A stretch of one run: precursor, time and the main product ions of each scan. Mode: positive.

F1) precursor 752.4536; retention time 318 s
(70.0672, 15%)
(86.0991, 39%)
(120.0841, 45%)
(136.0790, 21%)
(169.1358, 29%)
(183.1537, 32%)
(185.1686, 15%)
(197.1329, 18%)
(211.1454, 26%)
(231.1752, 49%)
(233.1704, 51%)
(258.1151, 15%)
(261.1643, 100%)
(292.1353, 14%)
(374.2527, 44%)
(405.2232, 15%)
(421.1844, 18%)
(714.7221, 14%)

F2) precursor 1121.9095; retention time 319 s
(120.0825, 66%)
(136.0782, 83%)
(169.1371, 77%)
(197.1328, 94%)
(211.1481, 64%)
(213.1649, 64%)
(231.1747, 69%)
(261.1660, 71%)
(292.1355, 73%)
(310.2203, 87%)
(421.1844, 61%)
(441.3177, 100%)
(489.2497, 67%)
(583.3357, 61%)
(730.9720, 87%)
(731.4734, 74%)
(1008.5670, 61%)
(1119.6461, 56%)

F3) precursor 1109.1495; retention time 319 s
(227.1086, 37%)
(263.1446, 10%)
(340.1935, 35%)
(341.1972, 8%)
(455.2784, 14%)
(489.2503, 100%)
(490.2527, 28%)
(491.2492, 11%)
(583.3352, 47%)
(584.3435, 13%)
(617.3111, 12%)
(751.4404, 11%)
(752.4494, 10%)
(809.4445, 10%)
(1046.6520, 10%)
(1071.5779, 40%)
(1072.5807, 19%)
(1073.5723, 11%)

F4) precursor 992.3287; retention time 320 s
(197.1335, 29%)
(199.1111, 26%)
(213.1650, 34%)
(227.1077, 79%)
(245.1350, 22%)
(263.1474, 32%)
(296.2036, 39%)
(340.1943, 40%)
(342.1902, 24%)
(376.2310, 25%)
(455.2762, 37%)
(489.2483, 100%)
(490.2528, 25%)
(555.3408, 20%)
(583.3373, 99%)
(584.3392, 40%)
(638.3643, 33%)
(932.5588, 21%)

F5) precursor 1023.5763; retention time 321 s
(136.0786, 10%)
(173.1316, 20%)
(201.1274, 88%)
(202.1324, 9%)
(217.1375, 15%)
(227.1053, 13%)
(245.1338, 14%)
(263.1459, 10%)
(296.2052, 9%)
(300.1987, 100%)
(301.2030, 14%)
(340.1898, 11%)
(463.2650, 21%)
(464.2680, 12%)
(489.2469, 19%)
(583.3445, 15%)
(714.7234, 9%)
(1023.5783, 10%)

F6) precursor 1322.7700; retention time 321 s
(199.1127, 7%)
(227.1071, 30%)
(263.1467, 8%)
(340.1946, 32%)
(455.2743, 17%)
(489.2480, 100%)
(490.2519, 23%)
(583.3379, 54%)
(584.3391, 21%)
(617.3111, 10%)
(638.3668, 8%)
(809.4384, 8%)
(931.5568, 7%)
(932.0593, 7%)
(1032.6343, 12%)
(1071.5793, 39%)
(1072.5851, 22%)
(1073.5806, 8%)

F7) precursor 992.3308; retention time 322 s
(136.0772, 21%)
(197.1324, 31%)
(199.1114, 22%)
(213.1635, 29%)
(227.1064, 71%)
(263.1471, 39%)
(296.2042, 46%)
(340.1945, 32%)
(342.1894, 31%)
(376.2316, 20%)
(395.2737, 22%)
(455.2732, 32%)
(489.2481, 81%)
(583.3365, 100%)
(584.3387, 30%)
(620.3521, 25%)
(638.3616, 27%)
(932.0575, 23%)

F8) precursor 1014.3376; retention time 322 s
(197.1326, 28%)
(201.1280, 38%)
(217.1379, 36%)
(227.1073, 59%)
(235.1492, 22%)
(245.1313, 25%)
(263.1475, 44%)
(296.2034, 32%)
(300.1968, 73%)
(340.1944, 38%)
(342.1864, 30%)
(455.2748, 30%)
(489.2488, 81%)
(490.2546, 22%)
(583.3359, 100%)
(584.3396, 31%)
(638.3621, 30%)
(809.4404, 25%)

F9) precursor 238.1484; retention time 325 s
(109.0670, 11%)
(136.1152, 29%)
(148.0780, 17%)
(149.0838, 7%)
(150.1287, 5%)
(178.1259, 100%)
(179.1294, 8%)
(238.1472, 11%)

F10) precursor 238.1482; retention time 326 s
(109.0677, 8%)
(136.1142, 39%)
(137.0951, 9%)
(148.0781, 23%)
(150.1321, 11%)
(178.1266, 100%)
(179.1286, 11%)
(238.1468, 9%)

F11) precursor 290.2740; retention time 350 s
(88.0781, 17%)
(177.0134, 5%)
(242.2525, 100%)
(243.2557, 22%)
(290.2749, 43%)

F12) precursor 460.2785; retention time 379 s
(107.0862, 14%)
(111.0458, 4%)
(119.0874, 100%)
(120.0912, 12%)
(129.0564, 8%)
(135.0826, 59%)
(136.0865, 7%)
(281.1421, 5%)
(415.2180, 5%)

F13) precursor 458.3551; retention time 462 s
(89.0619, 22%)
(121.0658, 100%)
(122.0689, 10%)
(133.0875, 50%)
(135.0832, 12%)
(147.0819, 24%)
(156.0785, 13%)
(165.0927, 61%)
(177.1136, 16%)
(209.1215, 26%)
(247.2098, 89%)
(248.2115, 16%)
(291.2355, 34%)
(292.2357, 11%)
(315.1852, 56%)
(337.1670, 20%)
(339.2259, 17%)
(357.2369, 22%)

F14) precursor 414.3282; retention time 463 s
(85.1015, 7%)
(89.0615, 18%)
(93.0728, 8%)
(119.0510, 7%)
(121.0660, 100%)
(122.0701, 14%)
(133.0880, 28%)
(147.0812, 15%)
(165.0913, 38%)
(209.1195, 9%)
(247.2086, 44%)
(271.1582, 43%)
(291.2383, 19%)
(293.1413, 12%)
(339.2274, 20%)
(357.2350, 10%)
(375.2457, 7%)

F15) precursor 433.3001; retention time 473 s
(142.0608, 5%)
(430.3268, 13%)
(433.3001, 100%)

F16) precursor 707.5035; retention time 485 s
(291.2346, 5%)
(707.4999, 100%)

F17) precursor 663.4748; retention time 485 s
(133.0870, 2%)
(622.0325, 6%)
(663.4751, 100%)

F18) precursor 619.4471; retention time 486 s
(289.9444, 5%)
(331.9583, 8%)
(351.9665, 5%)
(393.9774, 13%)
(395.9717, 4%)
(413.9815, 7%)
(415.9774, 12%)
(455.9929, 13%)
(457.9916, 5%)
(476.0009, 15%)
(477.9953, 29%)
(540.0127, 82%)
(541.0203, 6%)
(558.0261, 28%)
(619.4481, 100%)

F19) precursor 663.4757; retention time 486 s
(622.0370, 10%)
(663.4757, 100%)

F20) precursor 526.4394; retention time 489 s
(89.0615, 33%)
(133.0882, 100%)
(177.1142, 21%)
(239.1498, 9%)
(327.2068, 55%)
(328.1976, 8%)

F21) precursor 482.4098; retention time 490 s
(89.0620, 51%)
(133.0873, 100%)
(177.1145, 37%)
(283.1787, 98%)
(284.1881, 26%)

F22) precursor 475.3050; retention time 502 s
(147.1155, 5%)
(251.0486, 83%)
(252.0514, 8%)
(307.1133, 100%)
(308.1161, 28%)
(309.1230, 5%)
(363.1766, 87%)
(364.1811, 19%)
(419.2414, 8%)

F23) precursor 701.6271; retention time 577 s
(131.0885, 4%)
(355.3036, 15%)
(384.3307, 100%)
(385.3336, 31%)
(386.3391, 9%)
(401.3557, 48%)
(402.3606, 12%)
(403.3630, 5%)
(665.6042, 38%)
(666.6040, 21%)
(667.6257, 4%)
(698.4837, 11%)
(698.9772, 11%)
(699.4296, 5%)
(699.4857, 15%)
(699.9793, 14%)

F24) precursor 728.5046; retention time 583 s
(186.1247, 5%)
(728.5023, 100%)

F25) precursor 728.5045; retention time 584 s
(157.1027, 4%)
(389.2559, 4%)
(728.5020, 100%)

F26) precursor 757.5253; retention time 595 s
(184.0764, 4%)
(186.1251, 3%)
(679.4649, 3%)
(757.5242, 100%)

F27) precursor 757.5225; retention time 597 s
(157.1025, 3%)
(184.0762, 3%)
(447.2971, 3%)
(505.3495, 2%)
(755.4552, 5%)
(757.5229, 100%)

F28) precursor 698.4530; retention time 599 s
(675.4520, 12%)
(675.9524, 6%)
(676.4455, 4%)
(698.4568, 100%)

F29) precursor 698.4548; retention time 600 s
(311.3026, 6%)
(675.4507, 16%)
(675.9484, 6%)
(698.4561, 100%)

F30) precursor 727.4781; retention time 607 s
(704.4567, 5%)
(727.4791, 100%)

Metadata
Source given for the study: food fermentation metagenome
Acquired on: maXis
Preparation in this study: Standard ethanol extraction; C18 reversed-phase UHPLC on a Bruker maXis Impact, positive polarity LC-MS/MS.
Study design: Untargeted metabolomics of a wide range of commercial cheeses from the Global FoodOmics project, extracted with ethanol. The design compares cheese types and styles, with blanks and standards as controls.
Run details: method: C18 RP-UHPLC, positive, maXis Impact; food category: Cheese_buffalo_curd; extract: ethanol; material: sarro di bufala cheese
Project: GFOP - Food - Plate7 cheese
